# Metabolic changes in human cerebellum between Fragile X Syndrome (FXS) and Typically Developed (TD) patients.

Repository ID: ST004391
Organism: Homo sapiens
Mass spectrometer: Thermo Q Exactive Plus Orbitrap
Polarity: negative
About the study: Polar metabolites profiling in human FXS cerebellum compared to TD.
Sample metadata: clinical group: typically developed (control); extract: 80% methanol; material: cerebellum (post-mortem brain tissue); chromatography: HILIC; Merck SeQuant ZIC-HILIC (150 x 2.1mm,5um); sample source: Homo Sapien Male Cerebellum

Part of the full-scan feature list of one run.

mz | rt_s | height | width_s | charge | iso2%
136.051 | 656 | 1.6e5 | 12 | - | -
92.024 | 656 | 1.2e5 | 7 | - | -
123.044 | 656 | 1.0e5 | 54 | - | -
120.056 | 656 | 8.7e4 | 13 | - | -
82.028 | 656 | 8.3e4 | 9 | - | -
107.024 | 656 | 7.5e4 | 7 | - | -
108.019 | 656 | 6.5e4 | 7 | - | -
110.035 | 656 | 6.2e4 | 7 | - | -
147.067 | 656 | 5.9e4 | 10 | - | -
125.034 | 656 | 5.9e4 | 10 | - | -
162.066 | 656 | 5.3e4 | 13 | - | -
97.039 | 656 | 5.1e4 | 7 | - | -
149.046 | 656 | 5.1e4 | 12 | - | -
173.046 | 656 | 4.6e4 | 10 | - | -
137.035 | 656 | 4.3e4 | 12 | - | -
111.055 | 656 | 3.9e4 | 25 | - | -
160.062 | 656 | 3.9e4 | 4 | - | -
139.050 | 656 | 3.2e4 | 15 | - | -
146.035 | 656 | 2.6e4 | 9 | - | -
296.952 | 657 | 4.8e4 | 18 | - | -
224.915 | 657 | 3.0e4 | 24 | - | -
116.923 | 658 | 3.3e4 | 13 | - | -
667.065 | 658 | 2.8e4 | 11 | 1 | 45
74.992 | 658 | 2.7e4 | 10 | - | -
80.964 | 660 | 2.5e5 | 18 | - | -
143.070 | 660 | 1.4e5 | 83 | - | -
97.028 | 660 | 3.3e4 | 6 | - | -
261.073 | 660 | 3.0e4 | 13 | - | -
151.039 | 660 | 3.0e4 | 34 | - | -
121.028 | 661 | 2.5e5 | 16 | - | -
116.931 | 661 | 7.9e4 | 13 | - | -
216.919 | 661 | 7.1e4 | 16 | - | -
116.932 | 661 | 3.0e4 | 12 | - | -
114.055 | 661 | 2.7e4 | 9 | - | -
294.831 | 663 | 1.6e5 | 9 | 1 | 8
217.853 | 663 | 1.6e5 | 12 | - | -
442.017 | 663 | 8.3e4 | 15 | - | -
214.859 | 663 | 6.9e4 | 15 | - | -
147.067 | 663 | 3.3e4 | 6 | - | -
274.872 | 663 | 3.2e4 | 10 | - | -
337.797 | 663 | 2.9e4 | 12 | - | -
183.102 | 663 | 2.7e4 | 79 | - | -
250.847 | 663 | 2.6e4 | 9 | - | -
247.057 | 663 | 4.9e4 | 11 | 1 | -
196.885 | 664 | 2.4e5 | 9 | - | -
161.913 | 664 | 1.5e5 | 60 | - | -
118.941 | 664 | 1.3e5 | 15 | - | -
216.909 | 664 | 1.2e5 | 9 | - | -
138.970 | 664 | 1.2e5 | 12 | - | -
194.927 | 664 | 7.8e4 | 9 | - | -
98.955 | 664 | 6.8e4 | 12 | - | -
170.889 | 664 | 6.1e4 | 12 | - | -
296.820 | 664 | 4.8e4 | 7 | 1 | -
218.852 | 664 | 4.0e4 | 12 | - | -
214.870 | 664 | 3.8e4 | 9 | - | -
194.936 | 664 | 3.7e4 | 10 | - | -
197.885 | 664 | 2.9e4 | 9 | - | -
172.885 | 664 | 2.8e4 | 9 | - | -
232.883 | 665 | 3.4e4 | 6 | - | -
143.915 | 666 | 1.8e5 | 110 | - | -
136.891 | 666 | 1.2e5 | 114 | - | -
134.915 | 666 | 5.0e4 | 13 | - | -
158.934 | 666 | 4.8e4 | 15 | - | -
308.048 | 666 | 3.1e4 | 9 | - | -
292.837 | 666 | 2.6e4 | 12 | - | -
116.930 | 667 | 8.3e4 | 6 | - | -
135.894 | 667 | 5.1e4 | 86 | - | -
340.796 | 667 | 3.1e4 | 15 | - | -
210.882 | 667 | 2.8e4 | 19 | - | -
129.018 | 670 | 3.2e4 | 25 | - | -
116.923 | 670 | 2.9e4 | 7 | - | -
141.055 | 672 | 2.7e4 | 34 | - | -
80.964 | 673 | 2.4e5 | 9 | - | -
145.051 | 673 | 1.5e5 | 15 | - | -
148.051 | 673 | 1.2e5 | 13 | - | -
130.040 | 673 | 5.7e4 | 13 | - | -
107.043 | 673 | 5.0e4 | 15 | - | -
110.035 | 673 | 4.4e4 | 10 | - | -
162.959 | 673 | 3.6e4 | 20 | - | -
173.008 | 673 | 3.5e4 | 10 | - | -
132.899 | 673 | 3.1e4 | 19 | - | -
98.023 | 675 | 1.6e5 | 25 | - | -
136.051 | 675 | 1.3e5 | 6 | - | -
122.035 | 675 | 1.2e5 | 12 | - | -
131.035 | 675 | 9.7e4 | 6 | - | -
133.051 | 675 | 7.8e4 | 10 | - | -
186.078 | 675 | 6.6e4 | 10 | - | -
162.066 | 675 | 6.0e4 | 12 | - | -
87.007 | 675 | 6.0e4 | 66 | - | -
108.019 | 675 | 4.4e4 | 13 | - | -
184.062 | 675 | 3.4e4 | 6 | - | -
139.050 | 675 | 2.8e4 | 12 | - | -
228.089 | 675 | 2.8e4 | 4 | - | -
91.021 | 676 | 2.3e5 | 23 | - | -
698.697 | 676 | 4.0e4 | 4 | - | -
126.030 | 676 | 2.8e4 | 34 | - | -
74.989 | 676 | 2.7e4 | 20 | - | -
157.116 | 676 | 2.6e4 | 15 | - | -
121.028 | 679 | 2.4e5 | 15 | - | -
625.187 | 679 | 4.3e4 | 13 | 1 | -
